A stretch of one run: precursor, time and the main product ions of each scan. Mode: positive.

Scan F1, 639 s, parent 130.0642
mz: 69.071,71.100,74.104,82.965,86.121,87.004,97.080,99.104,103.054,120.950
Intensity: 0.044,0.093,0.635,0.037,0.389,1.000,0.036,0.237,0.093,0.023

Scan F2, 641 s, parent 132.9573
mz: 87.024,88.108,88.967,90.021,97.045,101.019,105.082,106.109,115.113
Intensity: 0.070,0.067,0.572,0.020,0.019,0.621,1.000,0.019,0.020

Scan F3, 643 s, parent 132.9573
mz: 88.999,90.070,93.100,101.052,103.076,105.126,106.094,115.023,117.086,119.121
Intensity: 0.594,0.022,0.047,0.746,0.012,1.000,0.027,0.019,0.013,0.018

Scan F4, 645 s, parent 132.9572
mz: 86.099,87.107,88.096,89.005,90.110,93.129,97.129,101.042,105.117,106.115
Intensity: 0.048,0.057,0.064,0.520,0.032,0.036,0.012,0.561,1.000,0.026

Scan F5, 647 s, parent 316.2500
mz: 95.122,137.158,144.105,154.199,155.167,255.287,256.274,257.247,271.148,288.195,297.245,298.245
Intensity: 0.016,0.013,0.026,0.022,0.201,0.038,0.168,1.000,0.011,0.018,0.014,0.040

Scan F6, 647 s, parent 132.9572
mz: 86.109,87.093,88.107,89.003,90.123,93.113,101.031,105.089
Intensity: 0.056,0.062,0.052,0.537,0.029,0.050,0.570,1.000

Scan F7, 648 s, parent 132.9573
mz: 87.115,88.035,88.942,101.013,105.085,106.125,115.087
Intensity: 0.050,0.055,0.595,0.688,1.000,0.031,0.022

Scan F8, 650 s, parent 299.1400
mz: 198.108,211.150,212.159,225.164,226.178,238.185,239.169,240.168,253.199,254.189,255.209,256.229,257.214,271.199,272.169,281.222,282.191,284.198
Intensity: 0.061,0.058,0.056,0.051,0.106,0.075,0.153,0.173,0.062,0.175,0.136,0.063,0.145,1.000,0.076,0.095,0.163,0.289

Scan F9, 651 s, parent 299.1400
mz: 198.130,211.180,212.151,225.149,226.135,238.172,239.177,240.179,253.233,254.192,255.232,256.155,257.214,271.210,272.206,281.255,282.201,284.193
Intensity: 0.060,0.060,0.075,0.064,0.118,0.074,0.167,0.215,0.051,0.170,0.141,0.062,0.166,1.000,0.099,0.100,0.167,0.274

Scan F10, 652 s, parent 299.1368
mz: 198.122,211.125,212.136,225.135,226.176,227.162,238.186,239.182,240.186,254.197,255.213,256.210,257.212,271.217,272.219,281.252,282.212,284.183
Intensity: 0.065,0.059,0.085,0.059,0.126,0.066,0.062,0.191,0.234,0.177,0.161,0.077,0.170,1.000,0.135,0.112,0.156,0.281

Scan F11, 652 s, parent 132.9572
mz: 88.957,90.036,93.071,101.049,105.116
Intensity: 0.432,0.016,0.023,0.436,1.000

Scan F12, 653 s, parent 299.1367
mz: 198.096,211.106,212.140,225.208,226.134,238.161,239.150,240.142,253.167,254.144,255.153,256.167,257.178,271.173,272.155,281.212,282.167,284.166
Intensity: 0.062,0.059,0.070,0.063,0.121,0.070,0.168,0.196,0.059,0.157,0.172,0.065,0.176,1.000,0.134,0.093,0.165,0.254

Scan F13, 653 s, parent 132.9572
mz: 88.110,88.967,90.050,91.092,101.041,103.103,105.088
Intensity: 0.063,0.500,0.024,0.076,0.562,0.012,1.000

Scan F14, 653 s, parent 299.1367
mz: 198.101,212.171,225.146,226.177,227.192,238.219,239.181,240.184,253.247,254.230,255.211,256.211,257.208,271.212,272.190,281.208,282.188,284.201
Intensity: 0.068,0.072,0.072,0.136,0.056,0.071,0.172,0.223,0.064,0.155,0.190,0.067,0.183,1.000,0.145,0.099,0.170,0.293

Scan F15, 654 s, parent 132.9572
mz: 86.105,86.985,88.061,88.998,90.105,101.008,105.078,115.015,119.051
Intensity: 0.035,0.034,0.074,0.402,0.019,0.447,1.000,0.017,0.013

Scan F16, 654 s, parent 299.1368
mz: 198.090,212.165,225.128,226.115,227.214,238.142,239.142,240.157,253.228,254.192,255.187,256.165,257.169,271.175,272.187,281.203,282.157,284.176
Intensity: 0.060,0.079,0.079,0.131,0.067,0.072,0.200,0.248,0.070,0.163,0.164,0.082,0.194,1.000,0.134,0.113,0.167,0.261

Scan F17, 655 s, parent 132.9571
mz: 87.106,88.060,88.970,93.124,100.997,105.098,115.152
Intensity: 0.061,0.067,0.457,0.036,0.376,1.000,0.016

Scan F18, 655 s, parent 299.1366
mz: 198.177,212.133,225.109,226.172,227.189,238.171,239.171,240.208,253.200,254.200,255.217,256.184,257.202,271.222,272.209,281.224,282.195,284.212
Intensity: 0.061,0.064,0.075,0.126,0.060,0.070,0.206,0.227,0.053,0.156,0.174,0.083,0.194,1.000,0.111,0.117,0.152,0.265

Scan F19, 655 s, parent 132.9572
mz: 88.101,89.006,90.094,91.116,93.125,101.059,105.110
Intensity: 0.076,0.409,0.010,0.069,0.026,0.467,1.000

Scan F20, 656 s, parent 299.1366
mz: 198.082,211.190,212.150,225.136,226.167,227.185,239.179,240.173,253.226,254.200,255.247,256.210,257.192,271.223,272.199,281.217,282.203,284.183
Intensity: 0.064,0.057,0.065,0.074,0.140,0.066,0.166,0.243,0.062,0.172,0.169,0.076,0.187,1.000,0.112,0.131,0.169,0.260

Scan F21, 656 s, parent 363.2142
mz: 121.132,223.195,241.209,249.252,251.228,263.258,267.214,269.256,279.256,281.264,285.261,291.243,297.279,299.295,309.275,315.284,327.295,345.301
Intensity: 0.122,0.065,0.080,0.084,0.080,0.054,0.351,0.145,0.076,0.156,0.075,0.161,0.217,0.062,0.591,0.067,1.000,0.595

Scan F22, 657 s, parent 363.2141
mz: 121.081,225.226,241.201,249.200,251.210,267.232,269.242,279.200,281.233,285.245,291.253,297.242,299.238,300.358,309.263,315.237,327.250,345.252
Intensity: 0.123,0.059,0.076,0.081,0.100,0.310,0.155,0.091,0.172,0.087,0.192,0.220,0.081,0.098,0.659,0.081,1.000,0.641

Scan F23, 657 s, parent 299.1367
mz: 211.119,212.119,225.118,226.147,227.171,238.151,239.138,240.129,253.189,254.191,255.212,256.167,257.184,271.194,272.205,281.229,282.185,284.169
Intensity: 0.058,0.083,0.067,0.115,0.051,0.078,0.175,0.235,0.057,0.170,0.168,0.083,0.159,1.000,0.133,0.137,0.167,0.273

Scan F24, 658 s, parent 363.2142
mz: 121.109,223.174,241.190,249.237,251.227,263.264,267.224,269.276,279.254,281.261,285.263,291.243,297.303,299.263,309.277,315.297,327.311,345.280
Intensity: 0.116,0.056,0.088,0.082,0.081,0.061,0.333,0.161,0.092,0.161,0.086,0.184,0.233,0.059,0.643,0.075,1.000,0.656

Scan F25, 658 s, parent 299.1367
mz: 198.092,211.140,212.141,226.135,227.158,238.151,239.160,240.174,253.215,254.211,255.227,256.208,257.219,271.206,272.223,281.254,282.196,284.211
Intensity: 0.061,0.058,0.074,0.117,0.059,0.065,0.176,0.219,0.059,0.158,0.180,0.082,0.197,1.000,0.147,0.137,0.160,0.283

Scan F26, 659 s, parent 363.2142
mz: 121.106,223.180,241.194,249.190,251.232,267.262,269.244,279.280,281.249,285.294,291.272,297.291,299.247,309.287,315.268,327.276,344.682,345.311
Intensity: 0.112,0.065,0.101,0.083,0.081,0.326,0.149,0.091,0.173,0.092,0.204,0.249,0.068,0.678,0.077,1.000,0.065,0.648

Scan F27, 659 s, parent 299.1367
mz: 198.100,211.115,212.140,225.158,226.143,238.187,239.167,240.170,253.201,254.186,255.208,256.215,257.197,271.233,272.282,281.224,282.203,284.184
Intensity: 0.058,0.055,0.074,0.056,0.118,0.072,0.161,0.197,0.059,0.158,0.160,0.080,0.162,1.000,0.126,0.140,0.166,0.283

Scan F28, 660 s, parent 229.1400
mz: 83.059,111.091,129.073,141.080,147.048,159.131,169.197,176.165,183.192,185.137,187.066,193.074,194.209,197.156,201.092,202.239,211.145,212.230
Intensity: 0.042,0.079,0.321,0.037,0.431,0.025,0.051,0.025,0.073,0.027,0.048,0.120,0.029,0.049,0.065,0.022,1.000,0.130

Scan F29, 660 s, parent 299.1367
mz: 198.089,211.108,212.155,225.137,226.120,238.148,239.167,240.184,254.161,255.192,256.188,257.161,269.173,271.220,272.159,281.224,282.174,284.150
Intensity: 0.065,0.051,0.070,0.061,0.128,0.067,0.167,0.184,0.162,0.161,0.061,0.159,0.047,1.000,0.126,0.135,0.142,0.247

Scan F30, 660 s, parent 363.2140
mz: 121.106,223.269,225.201,241.236,251.189,267.257,269.230,279.210,281.284,285.262,291.250,297.256,299.281,309.265,315.259,327.282,344.668,345.302
Intensity: 0.116,0.055,0.065,0.084,0.087,0.325,0.157,0.085,0.144,0.088,0.192,0.252,0.072,0.587,0.088,1.000,0.061,0.624

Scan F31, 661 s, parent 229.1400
mz: 101.130,111.077,129.069,141.067,147.048,151.155,169.138,172.215,173.110,183.098,187.115,193.155,194.115,197.096,199.034,201.062,211.139,214.135
Intensity: 0.034,0.093,0.314,0.042,0.399,0.020,0.025,0.015,0.033,0.064,0.042,0.105,0.043,0.077,0.031,0.062,1.000,0.039

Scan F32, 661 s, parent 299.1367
mz: 198.076,212.137,225.211,226.165,227.127,238.228,239.161,240.172,253.207,254.208,255.220,256.200,257.216,271.212,272.191,281.250,282.215,284.214
Intensity: 0.062,0.075,0.065,0.120,0.053,0.088,0.182,0.214,0.061,0.165,0.194,0.070,0.187,1.000,0.125,0.148,0.181,0.292

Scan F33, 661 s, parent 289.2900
mz: 85.120,88.091,89.069,102.141,106.099,107.107,271.324
Intensity: 0.018,0.256,0.042,0.019,1.000,0.132,0.139

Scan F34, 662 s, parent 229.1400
mz: 101.137,111.075,129.082,141.085,145.129,147.050,173.159,183.125,185.081,187.080,193.091,194.228,197.059,201.101,202.219,211.151,212.161,214.206
Intensity: 0.026,0.049,0.325,0.040,0.028,0.383,0.037,0.051,0.038,0.054,0.089,0.039,0.059,0.085,0.024,1.000,0.086,0.038

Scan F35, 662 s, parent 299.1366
mz: 211.109,212.111,225.144,226.096,227.135,238.171,239.144,240.124,253.217,254.166,255.183,256.139,257.141,271.190,272.175,281.225,282.175,284.149
Intensity: 0.065,0.078,0.076,0.138,0.058,0.064,0.164,0.224,0.066,0.177,0.166,0.066,0.157,1.000,0.109,0.163,0.179,0.273

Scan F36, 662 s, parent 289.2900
mz: 88.113,89.100,102.097,106.145,107.115,270.333,271.337
Intensity: 0.264,0.035,0.025,1.000,0.105,0.203,0.105

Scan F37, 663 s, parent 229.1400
mz: 111.029,117.020,129.026,141.156,147.042,151.152,159.156,173.203,183.149,187.112,193.105,194.083,197.114,199.076,201.103,202.119,211.092,214.000
Intensity: 0.074,0.027,0.362,0.053,0.401,0.018,0.019,0.040,0.058,0.046,0.108,0.061,0.067,0.033,0.059,0.031,1.000,0.064

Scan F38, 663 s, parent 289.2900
mz: 88.105,89.088,106.142,107.098,244.304,270.338,271.336
Intensity: 0.319,0.041,1.000,0.124,0.067,0.922,0.344

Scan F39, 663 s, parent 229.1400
mz: 83.034,111.113,129.079,141.175,147.064,169.071,173.194,176.210,183.098,187.122,193.089,194.163,197.132,199.083,201.151,211.100,212.180,214.147
Intensity: 0.042,0.069,0.395,0.047,0.400,0.045,0.039,0.046,0.064,0.049,0.138,0.132,0.066,0.036,0.066,1.000,0.127,0.049

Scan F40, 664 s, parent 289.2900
mz: 88.112,102.135,103.134,107.133,226.246,245.281
Intensity: 1.000,0.472,0.024,0.158,0.058,0.037

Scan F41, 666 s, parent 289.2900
mz: 88.108,89.127,106.113,107.127,226.247,244.309,245.309
Intensity: 0.416,0.032,1.000,0.094,0.026,0.128,0.039

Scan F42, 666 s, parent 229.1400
mz: 83.107,111.094,129.061,135.939,141.137,144.036,147.070,176.204,183.144,185.045,187.172,193.086,194.160,197.138,201.167,211.126,212.156,214.179
Intensity: 0.036,0.068,0.271,0.033,0.038,0.027,0.489,0.402,0.044,0.039,0.039,0.128,0.838,0.055,0.041,1.000,0.657,0.059

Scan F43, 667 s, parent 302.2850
mz: 103.105,104.086,131.132,132.099,150.124,155.157,158.122,173.144,176.164,183.144,201.169,202.155,207.168,225.180,228.282,240.291,246.248,285.254
Intensity: 0.045,0.136,0.081,0.441,0.034,0.047,0.045,0.075,0.038,0.152,0.719,0.283,0.061,0.034,0.052,0.040,0.117,1.000

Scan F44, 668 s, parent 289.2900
mz: 89.110,90.089,107.126,134.174,144.149,201.217,229.212,246.236,257.113,272.127,287.084
Intensity: 0.355,0.024,1.000,0.013,0.020,0.020,0.020,0.012,0.029,0.049,0.014

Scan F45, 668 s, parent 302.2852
mz: 103.092,104.106,115.106,131.113,132.137,150.145,158.159,173.168,176.165,183.168,201.188,202.170,207.183,220.209,228.242,246.281,284.284,285.262
Intensity: 0.093,0.233,0.040,0.175,0.663,0.054,0.096,0.115,0.071,0.179,0.896,0.360,0.054,0.046,0.074,0.141,0.059,1.000

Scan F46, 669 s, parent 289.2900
mz: 88.154,89.123,102.146,106.136,107.107,226.311,244.320,270.364,271.385
Intensity: 0.192,0.012,0.104,0.509,0.034,0.012,0.065,1.000,0.150

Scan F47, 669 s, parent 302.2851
mz: 103.123,104.124,131.134,132.112,141.130,150.183,158.161,173.159,176.179,183.188,201.185,202.159,207.215,219.179,220.186,228.248,284.354,285.296
Intensity: 0.131,0.305,0.212,0.824,0.043,0.060,0.108,0.113,0.097,0.236,1.000,0.408,0.041,0.043,0.060,0.096,0.085,0.950

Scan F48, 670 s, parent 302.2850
mz: 103.081,104.100,131.111,132.078,150.117,155.178,158.118,173.110,176.106,183.145,201.156,202.133,207.118,220.142,228.211,240.240,246.237,285.236
Intensity: 0.114,0.281,0.200,0.849,0.080,0.053,0.128,0.115,0.080,0.223,1.000,0.384,0.064,0.048,0.086,0.049,0.161,0.871

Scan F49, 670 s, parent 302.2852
mz: 90.059,103.075,104.090,131.102,132.104,141.118,150.097,158.145,173.154,176.222,183.156,201.138,202.117,207.159,220.197,228.214,246.248,285.265
Intensity: 0.043,0.111,0.292,0.190,0.795,0.051,0.070,0.110,0.136,0.082,0.221,1.000,0.356,0.042,0.050,0.072,0.172,0.750

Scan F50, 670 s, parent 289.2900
mz: 85.167,88.145,89.210,102.149,106.119,107.137,226.344,244.358,245.365,270.398,271.371
Intensity: 0.010,0.210,0.012,0.103,0.513,0.029,0.017,0.074,0.012,1.000,0.162

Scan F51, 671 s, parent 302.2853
mz: 103.133,104.142,131.148,132.146,141.133,150.188,158.171,159.148,173.150,183.188,201.185,202.179,207.193,219.146,220.265,228.289,246.311,285.314
Intensity: 0.090,0.286,0.208,0.818,0.043,0.057,0.112,0.032,0.131,0.218,1.000,0.395,0.033,0.044,0.034,0.083,0.164,0.790

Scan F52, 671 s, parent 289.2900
mz: 88.115,89.187,102.155,106.139,107.126,226.331,244.365,245.348,270.380,271.354
Intensity: 0.211,0.015,0.104,0.505,0.045,0.015,0.063,0.017,1.000,0.201

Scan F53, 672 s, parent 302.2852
mz: 103.114,104.104,131.145,132.112,150.113,155.122,158.152,173.145,176.170,183.164,201.183,202.171,207.109,228.266,240.274,246.299,258.310,285.282
Intensity: 0.101,0.264,0.183,0.801,0.068,0.055,0.115,0.120,0.080,0.208,1.000,0.424,0.042,0.081,0.086,0.179,0.041,0.704

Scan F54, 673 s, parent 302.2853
mz: 103.064,104.065,131.118,132.091,150.115,155.113,158.142,173.112,176.165,183.148,201.145,202.103,207.158,219.199,228.225,240.258,246.238,285.234
Intensity: 0.115,0.290,0.205,0.890,0.062,0.048,0.130,0.127,0.097,0.235,1.000,0.449,0.045,0.048,0.094,0.107,0.195,0.656

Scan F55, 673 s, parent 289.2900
mz: 88.120,89.114,107.141,202.227,257.103
Intensity: 1.000,0.070,0.250,0.011,0.010

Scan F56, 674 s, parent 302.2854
mz: 103.135,104.135,115.111,131.127,132.087,141.158,150.131,155.152,158.193,173.196,176.123,183.172,201.164,202.163,228.251,240.303,246.265,285.302
Intensity: 0.106,0.306,0.040,0.176,0.870,0.054,0.061,0.052,0.111,0.148,0.086,0.215,1.000,0.411,0.089,0.073,0.158,0.528

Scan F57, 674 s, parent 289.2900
mz: 89.116,106.109,107.093,245.297,271.333
Intensity: 0.022,1.000,0.075,0.027,0.342

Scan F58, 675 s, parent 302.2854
mz: 103.108,104.125,131.113,132.130,141.156,150.115,155.136,158.163,159.120,173.138,176.152,183.161,201.170,202.173,219.166,220.167,228.268,285.280
Intensity: 0.121,0.291,0.198,0.806,0.043,0.071,0.048,0.123,0.037,0.139,0.093,0.192,1.000,0.421,0.043,0.043,0.084,0.503

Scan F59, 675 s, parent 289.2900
mz: 106.144,107.145,257.227,271.326,272.005
Intensity: 1.000,0.108,0.013,0.692,0.027

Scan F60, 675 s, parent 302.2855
mz: 90.062,103.109,104.104,131.144,132.127,150.121,155.138,158.135,173.135,176.135,183.158,201.165,202.131,219.237,228.235,246.240,284.344,285.248
Intensity: 0.041,0.115,0.297,0.196,0.847,0.064,0.053,0.125,0.121,0.098,0.208,1.000,0.433,0.046,0.090,0.176,0.113,0.448

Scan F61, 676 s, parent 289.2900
mz: 107.129,119.102,144.119,145.145,171.204,175.123,201.238,203.258,215.208,217.113,232.218,247.223,253.263,257.077,259.194,261.256,272.219,274.014
Intensity: 1.000,0.049,0.041,0.020,0.017,0.015,0.039,0.043,0.024,0.013,0.018,0.038,0.038,0.076,0.039,0.020,0.071,0.031

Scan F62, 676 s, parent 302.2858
mz: 103.086,104.102,131.125,132.145,141.101,150.121,155.125,158.136,173.157,176.148,183.188,201.152,202.147,219.138,220.192,228.258,246.289,285.269
Intensity: 0.102,0.300,0.197,0.805,0.041,0.069,0.047,0.116,0.111,0.091,0.197,1.000,0.394,0.039,0.048,0.082,0.168,0.370

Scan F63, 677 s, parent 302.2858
mz: 103.112,104.080,131.116,132.107,141.125,150.096,155.112,158.143,173.105,176.116,183.132,201.118,202.128,220.161,228.227,240.250,246.247,285.242
Intensity: 0.106,0.318,0.210,0.830,0.036,0.069,0.056,0.143,0.145,0.099,0.234,1.000,0.412,0.046,0.093,0.062,0.163,0.371

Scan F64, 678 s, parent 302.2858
mz: 103.104,104.110,131.124,132.113,141.081,150.057,155.147,158.134,173.164,176.109,183.122,201.132,202.130,219.106,228.275,246.267,284.357,285.233
Intensity: 0.106,0.308,0.197,0.875,0.048,0.067,0.043,0.125,0.129,0.087,0.224,1.000,0.402,0.038,0.099,0.182,0.083,0.352

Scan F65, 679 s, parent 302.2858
mz: 103.089,104.062,131.100,132.079,150.139,155.117,158.138,173.109,176.126,183.137,201.136,202.129,220.128,228.219,240.264,246.258,284.340,285.218
Intensity: 0.136,0.325,0.212,0.907,0.088,0.064,0.131,0.138,0.101,0.230,1.000,0.453,0.046,0.100,0.041,0.183,0.067,0.311

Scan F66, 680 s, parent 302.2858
mz: 90.087,103.080,104.109,131.104,132.111,141.088,150.089,155.129,158.148,173.130,176.143,183.167,201.191,202.168,220.183,228.218,246.257,285.265
Intensity: 0.036,0.120,0.310,0.223,0.852,0.039,0.087,0.060,0.141,0.129,0.089,0.228,1.000,0.421,0.043,0.079,0.151,0.264

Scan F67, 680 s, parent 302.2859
mz: 90.076,103.118,104.082,131.102,132.102,141.112,150.093,155.143,158.145,173.150,176.165,183.149,201.162,202.141,228.218,240.270,246.287,285.240
Intensity: 0.041,0.149,0.353,0.229,0.975,0.048,0.082,0.042,0.145,0.125,0.114,0.230,1.000,0.438,0.086,0.041,0.177,0.188

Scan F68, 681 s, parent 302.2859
mz: 103.074,104.093,115.079,131.109,132.107,141.102,150.110,158.138,159.121,173.146,176.154,183.145,201.144,202.139,220.199,246.254,258.268,285.240
Intensity: 0.145,0.400,0.031,0.265,0.980,0.041,0.083,0.167,0.039,0.120,0.103,0.223,1.000,0.422,0.040,0.184,0.044,0.144

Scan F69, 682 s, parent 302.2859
mz: 103.113,104.093,131.109,132.105,150.102,155.152,158.144,173.124,176.137,183.162,201.176,202.155,219.225,220.255,228.248,240.301,246.261,285.257
Intensity: 0.135,0.322,0.277,1.000,0.087,0.039,0.163,0.103,0.124,0.174,0.889,0.400,0.042,0.039,0.069,0.051,0.129,0.106

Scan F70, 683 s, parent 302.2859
mz: 103.101,104.084,131.097,132.104,150.194,155.155,158.172,159.102,173.136,176.163,183.165,201.181,202.182,220.211,228.222,240.290,246.286,285.257
Intensity: 0.150,0.385,0.250,1.000,0.093,0.045,0.153,0.039,0.107,0.128,0.175,0.804,0.377,0.037,0.080,0.054,0.150,0.074

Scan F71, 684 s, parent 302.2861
mz: 90.097,103.110,104.126,115.145,131.137,132.141,141.148,150.161,158.150,173.170,176.204,183.161,201.190,202.199,220.198,228.270,258.326,285.266
Intensity: 0.032,0.127,0.329,0.031,0.270,1.000,0.036,0.073,0.171,0.091,0.124,0.167,0.778,0.336,0.035,0.082,0.058,0.058

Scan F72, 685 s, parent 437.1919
mz: 159.130,229.082,243.171,259.219,303.236,304.226,377.318,391.413,392.351,405.388,407.278,409.308,418.424,419.307,420.336,421.373
Intensity: 0.011,0.010,0.039,0.040,1.000,0.048,0.045,0.014,0.012,0.049,0.110,0.017,0.018,0.080,0.018,0.011

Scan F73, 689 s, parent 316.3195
mz: 106.130,118.142,158.179,215.187,216.184,245.207,257.242,270.270,271.157,273.248,274.295,284.225,285.176,286.929,288.224,289.143,300.077,301.105
Intensity: 1.000,0.029,0.069,0.082,0.065,0.020,0.027,0.057,0.115,0.049,0.024,0.067,0.048,0.020,0.041,0.022,0.027,0.019

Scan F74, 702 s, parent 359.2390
mz: 185.135,243.215,247.140,276.330,285.122,295.319,299.151,301.127,303.287,309.316,313.382,314.346,315.371,321.334,323.354,327.260,341.305,344.363
Intensity: 0.261,0.135,0.088,0.051,0.075,0.052,1.000,0.053,0.169,0.061,0.132,0.126,0.145,0.049,0.084,0.339,0.996,0.080

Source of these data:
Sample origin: Homo sapiens
MS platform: LTQ Orbitrap Velos (Thermo Scientific)
Preparation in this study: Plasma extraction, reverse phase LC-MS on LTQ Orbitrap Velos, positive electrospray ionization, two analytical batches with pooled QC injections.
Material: maternal plasma
Study: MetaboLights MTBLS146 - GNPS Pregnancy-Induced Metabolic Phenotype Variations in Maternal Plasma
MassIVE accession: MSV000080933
